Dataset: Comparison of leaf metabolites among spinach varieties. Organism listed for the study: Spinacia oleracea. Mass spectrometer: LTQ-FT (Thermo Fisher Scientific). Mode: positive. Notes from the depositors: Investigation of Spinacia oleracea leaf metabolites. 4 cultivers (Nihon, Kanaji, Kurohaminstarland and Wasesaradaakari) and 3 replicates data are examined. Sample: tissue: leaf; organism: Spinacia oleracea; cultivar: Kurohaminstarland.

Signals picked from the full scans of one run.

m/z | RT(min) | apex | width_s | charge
1117.486 | 17.93 | 9.8e4 | 7 | 1
1117.888 | 17.93 | 8.7e4 | 7 | -
341.162 | 17.96 | 2.0e5 | 6 | -
340.828 | 17.98 | 8.7e5 | 7 | 3
331.485 | 17.98 | 8.3e5 | 7 | 3
496.723 | 17.98 | 4.6e5 | 7 | 2
510.739 | 17.98 | 3.1e5 | 7 | 2
376.038 | 17.98 | 2.2e5 | 9 | -
345.160 | 17.98 | 1.2e5 | 7 | 3
787.041 | 18.14 | 9.2e4 | 8 | -
1048.385 | 18.17 | 1.1e6 | 8 | 3
1048.326 | 18.17 | 1.5e5 | 8 | 3
1157.084 | 18.17 | 1.0e5 | 6 | 3
1049.083 | 18.17 | 9.6e4 | 12 | 1
786.791 | 18.17 | 6.5e4 | 8 | 2
796.277 | 18.17 | 5.8e4 | 8 | 2
406.164 | 18.24 | 7.7e4 | 16 | -
380.032 | 18.24 | 6.0e4 | 26 | -
648.253 | 18.28 | 1.1e5 | 10 | 1
1029.376 | 18.40 | 1.1e5 | 8 | 3
406.164 | 18.47 | 9.5e4 | 16 | 1
965.276 | 18.60 | 8.1e4 | 8 | -
1043.054 | 18.67 | 8.6e5 | 10 | 3
1127.310 | 18.67 | 1.5e5 | 9 | 1
565.249 | 18.67 | 8.2e4 | 10 | 1
1042.995 | 18.71 | 1.2e5 | 10 | 3
1177.440 | 18.71 | 1.1e5 | 8 | 3
1161.758 | 18.71 | 9.6e4 | 8 | 3
376.038 | 18.75 | 2.7e5 | 47 | 1
235.180 | 18.75 | 1.5e5 | 299 | 1
420.186 | 18.75 | 1.2e5 | 10 | -
374.144 | 18.75 | 9.3e4 | 8 | -
380.032 | 18.75 | 6.0e4 | 42 | 1
1081.396 | 18.78 | 5.5e4 | 7 | 3
378.035 | 18.84 | 1.8e5 | 11 | -
378.035 | 19.05 | 1.8e5 | 22 | 1
1001.371 | 19.05 | 1.5e5 | 8 | 3
486.218 | 19.05 | 6.8e4 | 11 | -
469.191 | 19.05 | 6.7e4 | 11 | -
536.197 | 19.05 | 6.6e4 | 10 | -
1019.379 | 19.08 | 3.9e5 | 9 | 3
1019.991 | 19.08 | 6.4e4 | 9 | -
1025.387 | 19.08 | 6.2e4 | 13 | -
789.208 | 19.17 | 3.5e6 | 11 | 1
789.174 | 19.17 | 5.2e5 | 9 | 1
394.605 | 19.17 | 1.2e5 | 11 | 2
394.595 | 19.17 | 1.1e5 | 7 | -
657.166 | 19.17 | 8.1e4 | 9 | -
394.599 | 19.17 | 5.7e4 | 9 | -
982.364 | 19.23 | 8.1e5 | 8 | 3
982.310 | 19.23 | 1.2e5 | 8 | 3
981.697 | 19.26 | 1.5e5 | 8 | 3
1000.371 | 19.29 | 1.8e6 | 11 | 3
1001.069 | 19.29 | 1.5e5 | 8 | -
760.267 | 19.29 | 1.5e5 | 11 | 2
760.517 | 19.29 | 1.4e5 | 11 | -
760.016 | 19.29 | 9.2e4 | 11 | 1
1006.047 | 19.32 | 1.2e5 | 9 | 3
995.267 | 19.32 | 1.0e5 | 7 | -
1119.074 | 19.36 | 8.5e4 | 9 | 3
1141.323 | 19.44 | 2.7e5 | 9 | 1
1005.711 | 19.59 | 1.3e5 | 9 | 3
1009.283 | 19.64 | 1.4e5 | 9 | 1
563.233 | 19.67 | 5.8e5 | 11 | 1
580.259 | 19.67 | 2.2e5 | 11 | 1
378.035 | 19.67 | 2.0e5 | 31 | 1
536.270 | 19.74 | 6.7e4 | 8 | -
906.633 | 19.81 | 1.8e5 | 9 | 2
906.383 | 19.81 | 1.5e5 | 11 | 2
906.132 | 19.81 | 1.0e5 | 7 | -
503.248 | 19.81 | 8.8e4 | 9 | -
1171.335 | 19.81 | 7.7e4 | 7 | -
773.214 | 19.93 | 4.7e5 | 8 | 1
696.307 | 19.93 | 1.2e5 | 8 | 1
874.373 | 19.97 | 1.0e5 | 8 | -
803.222 | 20.04 | 6.9e6 | 9 | 1
401.612 | 20.04 | 2.7e5 | 9 | -
671.182 | 20.04 | 2.0e5 | 9 | -
235.180 | 20.04 | 1.5e5 | 48 | 1
401.603 | 20.04 | 1.2e5 | 9 | -
822.199 | 20.04 | 9.9e4 | 9 | 2
401.621 | 20.04 | 7.2e4 | 9 | -
803.243 | 20.09 | 2.5e5 | 11 | -
401.617 | 20.09 | 5.7e4 | 11 | 2
657.166 | 20.15 | 2.3e6 | 8 | 1
328.584 | 20.15 | 7.5e4 | 8 | -
593.244 | 20.22 | 1.5e5 | 9 | 1
610.270 | 20.22 | 7.9e4 | 9 | 1
685.161 | 20.25 | 7.5e4 | 9 | -
1009.283 | 20.30 | 1.1e6 | 10 | 1
643.368 | 20.30 | 1.6e5 | 10 | 1
378.035 | 20.34 | 2.0e5 | 47 | -
380.032 | 20.34 | 5.9e4 | 22 | -
979.271 | 20.34 | 5.6e4 | 9 | 1
607.202 | 20.38 | 2.1e5 | 14 | 1
642.239 | 20.38 | 8.4e4 | 14 | 1
751.244 | 20.41 | 2.5e5 | 12 | 1
511.326 | 20.45 | 1.2e5 | 10 | -
786.281 | 20.45 | 7.6e4 | 12 | -
467.158 | 20.45 | 7.1e4 | 12 | -
668.275 | 20.48 | 7.9e4 | 14 | 1
651.249 | 20.54 | 8.2e4 | 9 | 1
633.238 | 20.54 | 5.9e4 | 12 | 1
995.266 | 20.60 | 5.7e4 | 8 | -
884.647 | 20.64 | 9.8e4 | 8 | 2
884.898 | 20.64 | 8.5e4 | 8 | -
380.032 | 20.64 | 6.4e4 | 14 | -
698.286 | 20.67 | 2.1e5 | 13 | 1
681.260 | 20.67 | 2.1e5 | 13 | 1
519.207 | 20.67 | 1.3e5 | 11 | 1
935.246 | 20.76 | 6.6e5 | 9 | 1
974.426 | 20.76 | 3.2e5 | 9 | 1
974.176 | 20.76 | 2.6e5 | 7 | 2
974.927 | 20.76 | 1.8e5 | 9 | -
973.925 | 20.76 | 1.3e5 | 9 | -
1009.283 | 20.79 | 7.0e4 | 9 | 1
376.039 | 20.83 | 2.4e5 | 16 | 1
380.032 | 20.83 | 6.8e4 | 25 | -
965.257 | 20.90 | 3.7e5 | 10 | 1
666.260 | 20.90 | 9.3e4 | 14 | 1
425.092 | 20.90 | 5.7e4 | 12 | -
501.160 | 20.94 | 6.3e4 | 10 | -
518.186 | 20.94 | 5.7e4 | 10 | -
633.239 | 20.99 | 1.4e5 | 12 | 1
935.245 | 21.02 | 1.3e6 | 10 | 1
289.164 | 21.06 | 1.1e5 | 8 | -
468.244 | 21.10 | 2.7e5 | 11 | 1
451.217 | 21.10 | 2.7e5 | 11 | 1
840.256 | 21.13 | 6.0e4 | 12 | 1
641.171 | 21.16 | 7.2e4 | 9 | -
965.256 | 21.25 | 1.7e6 | 11 | 1
965.205 | 21.25 | 2.4e5 | 9 | 1
837.245 | 21.29 | 1.8e5 | 8 | 1
994.439 | 21.32 | 9.3e4 | 8 | 2
671.181 | 21.35 | 6.5e6 | 10 | 1
335.592 | 21.35 | 2.0e5 | 10 | 2
1341.361 | 21.35 | 1.5e5 | 7 | 1
973.180 | 21.35 | 1.1e5 | 8 | 1
690.156 | 21.35 | 1.0e5 | 7 | 2
972.929 | 21.35 | 9.9e4 | 10 | 2
335.585 | 21.35 | 8.8e4 | 7 | -
335.595 | 21.35 | 7.2e4 | 10 | -
335.587 | 21.35 | 6.3e4 | 10 | -
335.598 | 21.35 | 5.9e4 | 10 | -
973.680 | 21.35 | 5.8e4 | 8 | -
1358.388 | 21.35 | 5.6e4 | 7 | -
1136.971 | 21.38 | 9.7e4 | 8 | 2
1136.723 | 21.38 | 7.9e4 | 8 | 2
983.940 | 21.38 | 5.8e4 | 10 | 2
969.429 | 21.41 | 9.5e5 | 10 | 2
969.178 | 21.41 | 8.3e5 | 8 | 2
968.927 | 21.41 | 3.9e5 | 10 | -
969.154 | 21.41 | 1.4e5 | 8 | -
969.376 | 21.41 | 1.3e5 | 8 | -
969.126 | 21.41 | 1.2e5 | 8 | 2
1131.486 | 21.41 | 8.4e4 | 8 | 2
969.876 | 21.41 | 6.7e4 | 8 | -
968.875 | 21.41 | 5.6e4 | 8 | -
649.235 | 21.45 | 6.6e5 | 10 | 1
958.677 | 21.48 | 5.6e5 | 8 | 2
958.426 | 21.48 | 5.3e5 | 8 | 2
376.038 | 21.48 | 3.2e5 | 84 | -
666.261 | 21.48 | 3.1e5 | 10 | 1
958.176 | 21.48 | 2.8e5 | 6 | -
378.035 | 21.48 | 2.5e5 | 37 | 1
235.180 | 21.48 | 1.7e5 | 54 | -
1029.099 | 21.48 | 7.3e4 | 8 | 2
1029.266 | 21.48 | 6.3e4 | 8 | 3
473.202 | 21.48 | 5.7e4 | 8 | -
940.917 | 21.52 | 8.3e4 | 8 | -
941.168 | 21.52 | 5.7e4 | 8 | -
937.167 | 21.55 | 4.1e5 | 8 | 2
936.916 | 21.55 | 3.8e5 | 8 | 2
936.666 | 21.55 | 1.9e5 | 8 | -
949.262 | 21.61 | 9.4e5 | 11 | 1
926.164 | 21.61 | 3.3e5 | 9 | 2
926.415 | 21.61 | 3.1e5 | 9 | 2
949.211 | 21.61 | 1.2e5 | 11 | -
926.366 | 21.61 | 6.0e4 | 9 | -
1009.283 | 21.70 | 1.7e5 | 8 | -
698.286 | 21.70 | 7.2e4 | 8 | -
681.260 | 21.70 | 7.0e4 | 8 | -
481.316 | 21.72 | 1.7e6 | 10 | 1
961.625 | 21.72 | 9.8e5 | 8 | 1
463.305 | 21.72 | 8.8e5 | 8 | 1
445.295 | 21.72 | 8.2e5 | 10 | 1
979.272 | 21.72 | 4.9e5 | 10 | 1
943.615 | 21.72 | 2.7e5 | 8 | -
427.284 | 21.72 | 1.3e5 | 10 | -
522.342 | 21.72 | 1.2e5 | 10 | -
498.342 | 21.72 | 9.5e4 | 10 | -
504.332 | 21.72 | 6.6e4 | 8 | -
949.261 | 21.84 | 1.4e6 | 11 | 1
949.211 | 21.84 | 2.2e5 | 11 | 1
497.311 | 21.84 | 1.0e5 | 9 | 1
479.300 | 21.84 | 9.4e4 | 9 | -
841.350 | 21.84 | 9.3e4 | 9 | -
757.182 | 21.93 | 9.3e4 | 8 | -
979.269 | 22.04 | 2.6e6 | 9 | 1
996.299 | 22.04 | 8.1e4 | 9 | 1
